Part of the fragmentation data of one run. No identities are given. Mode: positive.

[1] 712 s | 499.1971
TOP: 337.1445 | HIGH: 499.1982 | MID: 291.1383; 307.0471 | LOW: 121.9000; 193.0176; 214.2165; 233.1902; 337.2918; 367.6742

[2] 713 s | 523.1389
TOP: 269.0804; 398.1140 | HIGH: 383.0909; 523.1370 | MID: 255.0646 | LOW: 388.0940; 398.0537; 398.1616

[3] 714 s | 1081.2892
TOP: 121.0279; 255.0649; 295.0964 | MID: 415.1175; 421.1284; 523.1391 | LOW: 255.0338; 255.0959; 269.0808; 281.0791; 375.0881; 383.0920; 398.1150

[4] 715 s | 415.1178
TOP: 295.0965 | MID: 121.0281 | LOW: 280.0735; 330.0652

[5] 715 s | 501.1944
TOP: 253.1409 | MID: 271.0428 | LOW: 134.8224; 136.8475; 165.0886; 457.2035; 501.1934

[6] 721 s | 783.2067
TOP: 255.0664 | HIGH: 267.0664; 383.0939 | MID: 403.1188; 509.1256 | LOW: 384.1004; 521.1253; 639.1600

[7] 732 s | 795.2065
TOP: 255.0650 | HIGH: 295.0967; 383.0908 | MID: 121.0282; 384.0989; 509.1254 | LOW: 92.0176; 269.0793; 281.0803; 495.0207; 736.3135

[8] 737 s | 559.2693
TOP: 559.2689 | MID: 319.0966; 387.1609 | LOW: 160.1321; 306.0917; 343.0936; 357.1116; 394.3432; 433.1740

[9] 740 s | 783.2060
TOP: 255.0649; 267.0650 | MID: 383.0912; 403.1177; 509.1247 | LOW: 255.0335; 384.0997; 521.1251

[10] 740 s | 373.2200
TOP: 373.2198 | MID: 173.4989; 173.5181 | LOW: 113.1760; 117.4897; 226.5161; 313.1980; 362.6415

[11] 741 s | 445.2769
TOP: 445.2775 | MID: 173.4984; 173.5170 | LOW: 97.2900; 124.9872; 147.5002; 160.6283; 162.6158; 185.4952; 220.2992

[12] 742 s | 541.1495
TOP: 121.0279; 269.0807 | HIGH: 281.0811 | MID: 255.0643; 421.1295 | LOW: 117.1553; 158.8515

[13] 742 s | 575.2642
TOP: 575.2642 | LOW: 226.0793; 277.0038; 339.9128; 342.6893; 353.7681; 357.0506

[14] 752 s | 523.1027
TOP: 523.1086 | HIGH: 269.0804; 383.0917 | MID: 255.0658; 345.0768; 384.1002; 398.1156 | LOW: 131.0611; 170.8783; 462.3279; 495.1082

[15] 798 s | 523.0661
TOP: 523.0660 | MID: 269.0809 | LOW: 141.1377; 333.0424; 347.0528; 374.0430; 375.0491; 383.0929; 384.1019; 398.1154

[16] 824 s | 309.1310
TOP: 309.1310 | HIGH: 179.1063

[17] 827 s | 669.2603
TOP: 113.0593 | HIGH: 205.0001 | MID: 275.0426 | LOW: 101.0434; 231.0166; 249.0290; 420.1803

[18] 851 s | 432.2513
TOP: 331.1302 | MID: 175.0148; 231.0776; 275.0674 | LOW: 83.0489; 227.0471; 387.1933

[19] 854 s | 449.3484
TOP: 376.2594 | LOW: 293.1859; 343.7966; 415.1654

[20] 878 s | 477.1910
TOP: 477.1916 | MID: 459.1786 | LOW: 146.1388; 306.0899; 307.0970; 342.8847; 357.6801; 431.1888

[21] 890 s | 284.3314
TOP: 284.3311 | LOW: 88.0754; 102.0911; 188.1291; 228.8932; 233.8996; 238.8795

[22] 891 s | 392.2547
TOP: 376.2595 | MID: 155.0099 | LOW: 98.9838; 236.9212; 302.1848; 358.2500

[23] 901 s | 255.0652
TOP: 255.0649 | MID: 173.4997; 173.5186 | LOW: 106.9774; 125.1516

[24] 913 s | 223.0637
TOP: 173.4982; 173.5156 | MID: 96.7421; 149.0232; 173.5368; 181.5015; 209.0116

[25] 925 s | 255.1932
TOP: 81.0696; 107.0848 | HIGH: 83.0852; 95.0215; 95.0850; 97.1006; 121.1006; 137.8296

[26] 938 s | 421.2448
TOP: 291.1943 | HIGH: 376.2593 | MID: 149.0229; 150.0266; 375.2526 | LOW: 85.1009; 151.0281; 207.1367; 235.1189; 236.1256; 253.1292; 263.1115; 290.1852

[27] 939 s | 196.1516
TOP: 91.0570 | MID: 80.9999; 81.0695; 93.0363; 95.0155; 107.0519 | LOW: 89.0411; 96.9947; 105.0726; 114.0732; 117.0725

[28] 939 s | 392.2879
TOP: 149.0229 | HIGH: 150.0263 | LOW: 247.9377; 290.1793; 308.1957; 374.2347

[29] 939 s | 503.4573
TOP: 430.3681 | MID: 123.1164; 364.3211; 503.4577 | LOW: 81.0696; 402.3738

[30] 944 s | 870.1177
TOP: 340.0047 | HIGH: 173.5165 | MID: 173.4974 | LOW: 131.7137; 135.8139; 163.7016; 199.5491; 217.4866; 246.8449

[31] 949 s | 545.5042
TOP: 472.4156 | HIGH: 123.1163; 545.5046 | MID: 406.3675 | LOW: 300.0047

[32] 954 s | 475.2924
TOP: 307.1093 | HIGH: 251.0467; 363.1725 | LOW: 193.9997; 299.2550

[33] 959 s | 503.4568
TOP: 430.3681 | MID: 123.1163; 364.3209; 503.4582 | LOW: 81.0696; 107.8477; 177.8347; 220.1734; 299.0636

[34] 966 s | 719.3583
TOP: 525.1801; 581.2429 | HIGH: 337.0237; 393.0867 | MID: 469.1178 | LOW: 118.0410; 239.0454; 463.8805

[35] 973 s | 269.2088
TOP: 226.0622; 254.0571 | MID: 122.8653

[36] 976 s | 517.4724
TOP: 444.3831 | HIGH: 123.1161; 517.4733 | MID: 378.3360 | LOW: 329.1873

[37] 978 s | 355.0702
TOP: 285.0096 | HIGH: 91.0568 | MID: 268.9780; 303.0199 | LOW: 83.0853; 95.0851; 97.1007; 108.9030; 240.2684; 250.2517; 263.8249; 266.9978; 285.0462; 308.9002

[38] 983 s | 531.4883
TOP: 458.3993 | HIGH: 123.1161; 531.4888 | MID: 392.3522 | LOW: 430.4029; 431.7101; 440.3864; 458.3251

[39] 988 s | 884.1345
TOP: 340.0046 | LOW: 85.1054; 174.9247; 253.8800; 522.8394; 725.8778

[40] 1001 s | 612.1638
TOP: 299.0614 | HIGH: 355.0704 | MID: 223.0636; 225.0425; 281.0506; 285.0088 | LOW: 85.1189; 95.9028

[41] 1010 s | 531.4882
TOP: 458.3993 | HIGH: 392.3521; 531.4874 | MID: 123.1164 | LOW: 105.0558; 162.8745; 214.9112; 463.2551

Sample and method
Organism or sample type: Sorghum bicolor
Acquired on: Orbitrap Fusion
Strain: accession PI56
Material: root
Method: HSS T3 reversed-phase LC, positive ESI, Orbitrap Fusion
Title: Sorghum Root Metabolomics
